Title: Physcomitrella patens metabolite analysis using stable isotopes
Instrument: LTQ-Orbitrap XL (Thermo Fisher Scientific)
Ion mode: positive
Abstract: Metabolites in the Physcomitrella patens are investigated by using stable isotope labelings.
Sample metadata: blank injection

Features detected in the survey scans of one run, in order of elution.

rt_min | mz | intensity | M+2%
37.07 | 109.022 | 3.9e3 | -
37.07 | 443.031 | 3.8e3 | -
37.07 | 188.656 | 3.6e3 | -
37.07 | 430.223 | 3.2e3 | -
37.10 | 294.269 | 1.2e4 | -
37.10 | 432.267 | 1.1e4 | -
37.10 | 432.214 | 9.8e3 | -
37.10 | 652.406 | 7.6e3 | -
37.10 | 198.066 | 7.1e3 | -
37.10 | 188.632 | 7.1e3 | -
37.10 | 188.635 | 6.4e3 | -
37.10 | 188.645 | 5.8e3 | -
37.10 | 188.616 | 5.4e3 | -
37.10 | 494.103 | 4.7e3 | -
37.10 | 188.653 | 4.3e3 | -
37.10 | 188.650 | 4.2e3 | -
37.10 | 606.349 | 3.8e3 | -
37.10 | 188.600 | 3.8e3 | -
37.10 | 472.633 | 3.5e3 | -
37.10 | 704.210 | 3.4e3 | -
37.10 | 309.206 | 3.1e3 | -
37.14 | 578.624 | 4.4e3 | -
37.14 | 311.222 | 4.3e3 | -
37.14 | 186.981 | 4.0e3 | -
37.17 | 249.210 | 1.4e4 | -
37.17 | 316.285 | 7.4e3 | -
37.17 | 350.290 | 5.4e3 | -
37.17 | 322.295 | 4.9e3 | -
37.17 | 336.274 | 4.6e3 | -
37.17 | 117.091 | 4.5e3 | -
37.17 | 175.133 | 4.1e3 | -
37.17 | 294.228 | 3.5e3 | -
37.17 | 481.192 | 3.3e3 | -
37.21 | 158.154 | 1.4e4 | -
37.21 | 115.112 | 8.8e3 | -
37.21 | 349.131 | 3.3e3 | -
37.21 | 231.195 | 3.1e3 | -
37.25 | 294.255 | 1.4e4 | -
37.25 | 172.580 | 6.6e3 | -
37.25 | 249.198 | 5.9e3 | -
